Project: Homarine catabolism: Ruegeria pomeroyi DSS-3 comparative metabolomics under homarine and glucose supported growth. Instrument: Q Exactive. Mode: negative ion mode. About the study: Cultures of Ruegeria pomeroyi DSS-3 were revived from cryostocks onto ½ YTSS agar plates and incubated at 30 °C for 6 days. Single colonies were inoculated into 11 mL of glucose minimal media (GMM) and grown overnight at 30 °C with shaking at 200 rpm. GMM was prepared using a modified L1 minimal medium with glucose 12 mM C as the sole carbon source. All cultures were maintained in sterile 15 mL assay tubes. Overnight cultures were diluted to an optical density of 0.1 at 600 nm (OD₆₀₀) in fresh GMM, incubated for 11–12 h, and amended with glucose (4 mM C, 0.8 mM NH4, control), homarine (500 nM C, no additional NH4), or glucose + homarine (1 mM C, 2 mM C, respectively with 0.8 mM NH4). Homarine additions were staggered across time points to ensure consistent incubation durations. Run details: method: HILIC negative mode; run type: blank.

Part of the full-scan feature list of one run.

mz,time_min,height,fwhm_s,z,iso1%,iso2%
61.0168,21.69,1.5e5,9,-,-,-
196.0623,21.69,4.8e4,4,-,-,-
221.0676,21.69,4.3e4,8,-,-,-
176.0820,21.69,3.7e4,17,-,-,-
244.0836,21.69,3.1e4,8,-,-,-
94.9918,21.73,2.9e5,66,-,-,-
214.0801,21.73,1.0e5,19,-,-,-
200.0936,21.73,5.8e4,33,-,-,-
232.0837,21.73,4.9e4,41,-,-,-
230.1044,21.73,4.8e4,18,-,-,-
192.0771,21.73,3.8e4,6,-,-,-
232.9242,21.73,3.8e4,12,-,-,-
119.0351,21.73,3.5e4,5,-,-,-
241.0842,21.73,3.4e4,16,-,-,-
174.9539,21.73,3.1e4,8,-,-,-
190.0616,21.74,5.3e4,9,-,-,-
230.0682,21.74,3.8e4,8,-,-,-
172.0507,21.74,3.5e4,19,-,-,-
147.0302,21.76,6.9e4,10,-,-,-
168.0405,21.76,5.5e4,42,-,-,-
107.0370,21.76,5.2e4,10,-,-,-
182.0564,21.76,4.4e4,13,-,-,-
167.0566,21.76,3.4e4,16,-,-,-
149.0540,21.77,4.7e4,69,-,-,-
157.9082,21.77,3.7e4,14,-,-,-
158.0155,21.77,3.6e4,10,-,-,-
112.0503,21.77,3.3e4,8,-,-,-
165.0185,21.77,3.3e4,8,-,-,-
122.0347,21.79,3.5e5,4,-,-,-
169.0511,21.79,4.8e4,21,-,-,-
328.9251,21.79,3.8e4,11,-,-,-
215.0683,21.79,3.6e4,10,-,-,-
199.0732,21.79,3.5e4,9,-,-,-
181.0724,21.79,3.1e4,10,-,-,-
298.9135,21.82,4.3e4,36,-,-,-
61.0140,21.84,8.1e4,73,-,-,-
126.0297,21.84,6.6e4,29,-,-,-
85.0394,21.84,5.6e4,5,-,-,-
94.0398,21.84,4.2e4,10,-,-,-
66.0085,21.85,3.4e5,15,-,-,-
94.0034,21.85,1.1e5,5,-,-,-
137.0458,21.85,7.8e4,12,-,-,-
89.0231,21.85,7.1e4,24,-,-,-
141.0295,21.85,5.6e4,60,-,-,-
165.0406,21.85,4.9e4,42,-,-,-
284.2676,21.85,4.5e4,27,-,-,-
199.0619,21.85,3.7e4,15,-,-,-
99.0551,21.85,3.2e4,7,-,-,-
118.0079,21.85,3.1e4,16,-,-,-
147.0554,21.88,4.1e4,21,-,-,-
123.9324,21.88,3.3e4,20,-,-,-
82.9597,21.88,3.2e4,33,-,-,-
242.1046,21.90,3.4e4,7,-,-,-
164.9385,21.90,3.3e4,10,-,-,-
199.1698,21.92,5.5e4,53,-,-,-
137.0710,21.92,3.3e4,8,-,-,-
112.0028,21.92,3.2e4,8,-,-,-
75.0075,21.93,3.3e5,77,-,-,-
61.1154,21.93,1.6e5,12,-,-,-
129.0546,21.93,6.9e4,29,-,-,-
117.0446,21.93,3.7e4,7,-,-,-
61.0171,21.95,1.3e5,6,-,-,-
153.0296,21.98,4.1e4,38,-,-,-
172.9695,21.98,4.1e4,34,-,-,-
168.0770,21.98,4.0e4,27,-,-,-
116.9584,21.98,3.3e4,19,-,-,-
207.0883,21.98,3.2e4,11,-,-,-
211.0732,22.00,4.3e4,17,-,-,-
171.1381,22.01,5.8e4,120,-,-,-
406.9023,22.01,3.5e4,20,-,-,-
88.9868,22.01,3.3e4,10,-,-,-
172.9760,22.01,3.2e4,10,-,-,-
93.0001,22.03,3.5e4,7,-,-,-
153.0661,22.03,3.3e4,10,-,-,-
180.0407,22.04,4.0e4,10,-,-,-
141.0295,22.06,4.9e4,10,-,-,-
196.0622,22.06,4.4e4,9,-,-,-
134.9597,22.06,3.4e4,6,-,-,-
204.9126,22.06,3.1e4,8,-,-,-
158.0463,22.08,7.0e4,6,-,-,-
78.9578,22.08,4.5e4,20,-,-,-
238.8884,22.08,3.2e4,8,-,-,-
115.0057,22.09,4.2e4,36,-,-,-
143.0704,22.09,3.4e4,17,-,-,-
176.0569,22.11,4.6e4,11,-,-,-
97.0031,22.11,4.3e4,18,-,-,-
126.0186,22.11,3.9e4,15,-,-,-
141.0659,22.11,3.5e4,42,-,-,-
228.0696,22.12,3.7e4,19,-,-,-
123.9787,22.16,3.6e4,11,-,-,-
207.0881,22.16,3.5e4,6,-,-,-
256.8905,22.17,3.7e4,23,-,-,-
235.1211,22.17,3.2e4,7,-,-,-
94.0398,22.19,3.4e4,11,-,-,-
118.0079,22.19,3.3e4,22,-,-,-
123.9325,22.20,3.1e4,9,-,-,-
144.9744,22.22,5.1e4,109,-,-,-
112.0504,22.22,4.0e4,20,-,-,-
225.0889,22.23,4.1e4,6,-,-,-
213.0885,22.23,3.6e4,8,-,-,-
203.0932,22.25,5.4e4,13,-,-,-
107.0370,22.25,5.4e4,22,-,-,-
174.0777,22.25,4.8e4,7,-,-,-
159.0303,22.25,4.2e4,7,-,-,-
203.0568,22.25,4.1e4,21,-,-,-
123.0301,22.25,4.1e4,8,-,-,-
190.0617,22.25,4.1e4,8,-,-,-
217.0726,22.25,4.0e4,22,-,-,-
196.0622,22.25,3.7e4,8,-,-,-
219.0883,22.25,3.7e4,6,-,-,-
61.0168,22.27,1.1e5,7,-,-,-
214.0805,22.27,1.0e5,32,-,-,-
117.0447,22.27,3.7e4,12,-,-,-
96.0442,22.27,3.7e4,10,-,-,-
226.8158,22.30,4.6e4,43,-,-,-
230.1044,22.30,4.4e4,10,-,-,-
204.9126,22.33,3.3e4,15,-,-,-
75.9933,22.36,5.1e4,66,-,-,-
262.9073,22.38,6.9e4,33,-,-,-
255.0998,22.38,3.9e4,27,-,-,-
164.0650,22.38,3.2e4,10,-,-,-
61.0168,22.39,1.2e5,10,-,-,-
61.0022,22.39,9.6e4,18,-,-,-
117.0910,22.39,3.1e4,17,-,-,-
142.0400,22.41,5.1e4,35,-,-,-
154.9464,22.44,1.4e5,78,-,-,-
158.0714,22.44,4.2e4,16,-,-,-
200.0936,22.44,4.1e4,17,-,-,-
125.0708,22.46,3.8e4,6,-,-,-
108.0191,22.47,2.2e5,20,-,-,-
185.0824,22.47,5.9e4,49,-,-,-
218.0678,22.47,4.5e4,6,-,-,-
149.0540,22.47,3.8e4,6,-,-,-
147.0553,22.47,3.4e4,12,-,-,-
118.0079,22.47,3.2e4,5,-,-,-
82.0398,22.49,2.9e5,37,-,-,-
61.0272,22.52,4.4e4,10,-,-,-
82.9597,22.52,3.9e4,10,-,-,-
167.0565,22.52,3.2e4,15,-,-,-
214.0804,22.54,1.1e5,44,-,-,-
71.0126,22.54,4.8e4,11,-,-,-
147.0189,22.55,3.5e4,13,-,-,-
117.0446,22.57,4.2e4,14,-,-,-
122.0236,22.57,4.1e4,19,-,-,-
214.9331,22.57,3.7e4,14,-,-,-
328.9251,22.58,6.7e4,21,-,-,-
298.9135,22.58,3.4e4,15,-,-,-
194.9393,22.60,4.8e4,6,-,-,-
241.0840,22.62,4.3e4,7,-,-,-
226.8152,22.62,4.3e4,13,-,-,-
190.0617,22.62,3.6e4,12,-,-,-
96.0190,22.62,3.6e4,15,-,-,-
220.0837,22.62,3.4e4,16,-,-,-
96.0442,22.62,3.2e4,12,-,-,-
116.9584,22.63,5.3e4,24,-,-,-
96.9836,22.63,4.8e4,35,-,-,-
232.9242,22.63,4.3e4,7,-,-,-
148.0619,22.63,4.1e4,11,-,-,-
110.0348,22.65,3.6e5,42,-,-,-
104.0242,22.65,8.3e4,15,-,-,-
165.0407,22.65,6.3e4,7,-,-,-
228.9317,22.65,5.5e4,27,-,-,-
108.0443,22.65,3.6e4,15,-,-,-
188.9387,22.66,5.8e4,11,-,-,-
160.9091,22.66,4.2e4,17,-,-,-
80.0105,22.66,4.1e4,20,-,-,-
112.0028,22.66,4.1e4,31,-,-,-
206.0678,22.66,3.2e4,7,-,-,-
140.9645,22.68,1.2e5,109,-,-,-
61.0261,22.68,6.7e4,36,-,-,-
61.0095,22.68,5.9e4,7,-,-,-
174.0776,22.68,4.7e4,15,-,-,-
237.1243,22.70,5.8e4,8,-,-,-
243.0999,22.73,4.5e4,14,-,-,-
240.0888,22.73,3.5e4,12,-,-,-
158.9078,22.74,4.2e4,8,-,-,-
125.0709,22.74,3.5e4,16,-,-,-
61.0364,22.78,7.2e4,5,-,-,-
61.0089,22.78,4.6e4,9,-,-,-
61.0167,22.79,9.9e4,11,-,-,-
230.1044,22.79,3.5e4,11,-,-,-
190.9180,22.81,4.3e4,12,-,-,-
123.9806,22.81,3.6e4,13,-,-,-
96.9589,22.82,2.1e5,27,-,-,-
154.9588,22.82,4.3e4,15,-,-,-
167.0566,22.84,4.8e4,9,-,-,-
154.0248,22.84,4.0e4,9,-,-,-
124.0141,22.84,4.0e4,8,-,-,-
112.0504,22.84,3.9e4,10,-,-,-
244.0838,22.84,3.8e4,12,-,-,-
109.0031,22.84,3.5e4,9,-,-,-
172.9760,22.85,4.3e4,20,-,-,-
61.0167,22.87,1.0e5,4,-,-,-
176.0570,22.89,5.4e4,30,-,-,-
115.0056,22.89,4.2e4,9,-,-,-
178.0726,22.89,3.8e4,9,-,-,-
96.9836,22.92,4.2e4,14,-,-,-
215.0683,22.92,3.6e4,7,-,-,-
160.9091,22.92,3.5e4,8,-,-,-
171.1381,22.93,4.8e4,12,-,-,-
406.9024,22.97,5.4e4,29,-,-,-
103.0388,22.98,4.2e4,33,-,-,-
258.0995,23.00,4.1e4,15,-,-,-
254.9190,23.00,3.8e4,8,-,-,-
61.0006,23.01,3.0e5,81,-,-,-
114.0184,23.03,2.4e5,13,-,-,-
150.0298,23.03,2.0e5,15,-,-,-
225.0890,23.03,5.7e4,24,-,-,-
174.0413,23.03,4.4e4,8,-,-,-
172.0702,23.03,3.1e4,9,-,-,-
240.0888,23.04,5.0e4,6,-,-,-
142.0611,23.04,5.0e4,12,-,-,-
151.0696,23.04,4.9e4,11,-,-,-
188.0934,23.04,4.7e4,10,-,-,-
188.9387,23.04,4.6e4,20,-,-,-
183.0669,23.06,7.6e4,38,-,-,-
61.0175,23.07,7.4e4,10,-,-,-
229.0840,23.07,4.7e4,19,-,-,-
61.0267,23.07,4.3e4,14,-,-,-
149.0822,23.07,3.7e4,6,-,-,-
143.0703,23.09,4.6e4,7,-,-,-
242.1045,23.14,7.2e4,18,-,-,-
134.9597,23.14,5.3e4,8,-,-,-
169.0608,23.14,4.7e4,7,-,-,-
188.0459,23.14,4.3e4,12,-,-,-
146.0543,23.15,1.2e5,78,-,-,-
132.0292,23.15,4.8e4,8,-,-,-
155.0353,23.15,4.6e4,19,-,-,-
95.0602,23.18,7.5e4,52,-,-,-
234.0993,23.18,6.7e4,10,-,-,-
125.0709,23.18,6.2e4,20,-,-,-
208.0723,23.18,5.2e4,10,-,-,-
248.0787,23.18,5.0e4,17,-,-,-
165.0295,23.18,5.0e4,13,-,-,-
96.0272,23.18,4.6e4,7,-,-,-
61.0162,23.20,1.7e5,8,-,-,-
246.9297,23.20,8.3e4,40,-,-,-
196.0621,23.20,6.6e4,20,-,-,-
164.9385,23.20,5.9e4,25,-,-,-
166.0248,23.20,5.2e4,20,-,-,-
147.0190,23.22,4.7e4,22,-,-,-
126.0297,23.23,2.1e5,19,-,-,-
120.0191,23.23,2.0e5,15,-,-,-
100.0391,23.23,1.5e5,25,-,-,-
214.0802,23.23,1.3e5,61,-,-,-
132.9832,23.23,9.0e4,51,-,-,-
241.0841,23.23,8.2e4,22,-,-,-
230.1044,23.23,8.2e4,16,-,-,-
259.0948,23.23,4.3e4,6,-,-,-
153.0772,23.23,3.2e4,6,-,-,-
328.9251,23.25,1.0e5,63,-,-,-
256.8904,23.25,9.5e4,20,-,-,-
214.9332,23.25,6.2e4,26,-,-,-
222.9145,23.26,1.3e5,51,-,-,-
75.9933,23.26,8.2e4,39,-,-,-
61.0086,23.26,7.0e4,20,-,-,-
157.0112,23.26,6.7e4,34,-,-,-
143.0353,23.26,5.9e4,27,-,-,-
158.9078,23.26,5.1e4,5,-,-,-
163.0697,23.26,4.6e4,14,-,-,-
158.0714,23.28,4.7e4,36,-,-,-
254.9189,23.28,4.2e4,8,-,-,-
93.0445,23.29,8.5e4,16,-,-,-
121.0588,23.29,5.4e4,21,-,-,-
61.0007,23.31,3.0e5,32,-,-,-
84.9894,23.31,6.7e4,145,-,-,-
227.0680,23.31,4.7e4,7,-,-,-
174.0414,23.33,5.8e4,4,-,-,-
203.0933,23.34,1.1e5,61,-,-,-
76.9901,23.34,9.9e4,84,-,-,-
210.0780,23.34,9.7e4,14,-,-,-
208.0722,23.34,6.5e4,8,-,-,-
172.9760,23.34,5.9e4,18,-,-,-
180.9573,23.36,1.5e5,135,-,-,-
63.9994,23.36,8.1e4,310,-,-,-
174.0777,23.37,9.2e4,77,-,-,-
204.0773,23.37,5.7e4,15,-,-,-
164.0569,23.39,6.0e4,22,-,-,-
228.0695,23.39,4.9e4,15,-,-,-
61.0359,23.40,1.4e5,20,-,-,-
78.9578,23.40,8.4e4,39,-,-,-
237.1241,23.40,6.3e4,7,-,-,-
118.0035,23.40,5.2e4,10,-,-,-
157.0610,23.40,4.3e4,9,-,-,-
255.0998,23.42,7.5e4,34,-,-,-
243.0998,23.42,7.5e4,11,-,-,-
125.0457,23.42,6.1e4,6,-,-,-
123.9801,23.42,4.4e4,14,-,-,-
185.0824,23.43,8.1e4,59,-,-,-
125.0538,23.43,5.1e4,7,-,-,-
188.0823,23.43,4.3e4,9,-,-,-
116.9274,23.45,1.2e5,23,-,-,-
210.0780,23.45,7.9e4,25,-,-,-
406.9023,23.45,7.5e4,23,-,-,-
123.0665,23.45,5.4e4,10,-,-,-
280.9053,23.47,7.9e4,44,-,-,-
158.9078,23.48,6.0e4,19,-,-,-
128.0091,23.48,5.9e4,10,-,-,-
165.0660,23.48,5.8e4,6,-,-,-
160.9092,23.50,6.2e4,15,-,-,-
157.0246,23.50,5.7e4,9,-,-,-
117.0179,23.51,1.0e5,41,-,-,-
61.0040,23.51,7.6e4,10,-,-,-
84.0442,23.51,7.3e4,23,-,-,-
214.0815,23.53,1.3e5,13,-,-,-
138.0380,23.53,6.5e4,8,-,-,-
148.0618,23.53,4.9e4,10,-,-,-
186.0778,23.55,1.8e5,76,-,-,-
80.0241,23.55,5.5e4,12,-,-,-
230.1044,23.56,8.2e4,27,-,-,-
227.0573,23.56,6.7e4,12,-,-,-
178.0249,23.56,5.6e4,5,-,-,-
256.8905,23.56,5.6e4,6,-,-,-
225.0888,23.56,4.9e4,9,-,-,-
174.0665,23.58,2.0e5,83,-,-,-
188.9537,23.58,8.2e4,42,-,-,-
149.0824,23.58,5.4e4,8,-,-,-
94.0116,23.58,4.3e4,7,-,-,-
122.0712,23.59,8.3e4,28,-,-,-
226.0730,23.59,7.9e4,55,-,-,-
148.0142,23.59,6.2e4,7,-,-,-
154.9588,23.59,5.9e4,10,-,-,-
181.0610,23.59,5.2e4,8,-,-,-
242.1044,23.59,4.9e4,12,-,-,-
196.0357,23.59,4.5e4,8,-,-,-
234.0993,23.61,8.5e4,26,-,-,-
231.0885,23.61,7.5e4,13,-,-,-
240.0887,23.61,6.7e4,8,-,-,-
146.0714,23.63,1.8e5,71,-,-,-
200.0937,23.63,7.7e4,38,-,-,-
241.0840,23.63,6.7e4,23,-,-,-
161.0542,23.63,5.4e4,9,-,-,-
176.0821,23.64,8.7e4,87,-,-,-
250.9476,23.64,7.9e4,54,-,-,-
64.0180,23.64,7.2e4,10,-,-,-
250.0943,23.64,7.1e4,10,-,-,-
148.0617,23.64,5.3e4,11,-,-,-
293.1759,23.64,4.8e4,25,-,-,-
280.9054,23.66,7.4e4,12,-,-,-
84.0205,23.66,5.9e4,22,-,-,-
111.0382,23.66,5.8e4,11,-,-,-
143.0353,23.67,8.7e4,29,-,-,-
262.0947,23.67,6.5e4,10,-,-,-
103.0289,23.67,6.4e4,16,-,-,-
215.0933,23.67,6.1e4,15,-,-,-
142.0498,23.67,5.7e4,8,-,-,-
274.0947,23.67,4.5e4,8,-,-,-
61.0166,23.69,1.5e5,12,-,-,-
61.0089,23.69,1.0e5,57,-,-,-
216.0522,23.69,7.9e4,17,-,-,-
108.0079,23.69,7.8e4,20,-,-,-
183.0668,23.69,7.8e4,30,-,-,-
147.0382,23.69,5.7e4,10,-,-,-
147.0666,23.70,3.4e5,43,-,-,-
127.0138,23.70,2.1e5,21,-,-,-
154.9587,23.70,6.4e4,6,-,-,-
151.0696,23.70,6.3e4,15,-,-,-
129.0658,23.70,4.8e4,8,-,-,-
229.0726,23.72,6.0e4,7,-,-,-
142.0135,23.72,5.8e4,12,-,-,-
228.0697,23.72,5.6e4,16,-,-,-
121.0284,23.73,1.2e5,39,-,-,-
255.1000,23.73,6.9e4,20,-,-,-
171.1382,23.73,6.0e4,21,-,-,-
247.0833,23.73,5.8e4,5,-,-,-
152.0820,23.73,5.4e4,25,-,-,-
271.0949,23.75,6.3e4,7,-,-,-
115.0137,23.77,3.1e5,26,-,-,-
147.0665,23.77,2.7e5,6,-,-,-
229.0840,23.77,7.8e4,35,-,-,-
166.9565,23.77,5.8e4,8,-,-,-
204.0885,23.78,1.2e5,54,-,-,-
119.0603,23.78,9.5e4,56,-,-,-
165.0660,23.78,8.3e4,49,-,-,-
123.9360,23.78,5.5e4,21,-,-,-
184.0621,23.80,1.3e5,21,-,-,-
192.0600,23.80,4.7e4,7,-,-,-
101.0344,23.81,3.0e5,31,-,-,-
115.0753,23.81,2.4e5,217,-,-,-
198.0779,23.81,1.5e5,26,-,-,-
248.0788,23.81,9.9e4,30,-,-,-
99.0206,23.81,8.0e4,8,-,-,-
222.0628,23.81,7.1e4,9,-,-,-
109.0225,23.81,7.1e4,8,-,-,-
151.0378,23.81,6.5e4,7,-,-,-
258.0996,23.81,6.2e4,15,-,-,-
118.0078,23.81,6.0e4,15,-,-,-
257.0794,23.81,5.8e4,17,-,-,-
225.0888,23.81,5.6e4,6,-,-,-
162.0776,23.83,1.0e5,29,-,-,-
167.0646,23.83,9.7e4,7,-,-,-
250.0944,23.83,7.9e4,29,-,-,-
211.0829,23.83,7.5e4,9,-,-,-
186.0512,23.83,6.1e4,8,-,-,-
61.0161,23.85,1.3e5,19,-,-,-
259.0948,23.85,8.3e4,13,-,-,-
82.9597,23.85,7.2e4,11,-,-,-
260.0790,23.85,6.6e4,21,-,-,-
162.0494,23.85,5.7e4,10,-,-,-
247.0836,23.85,5.6e4,6,-,-,-
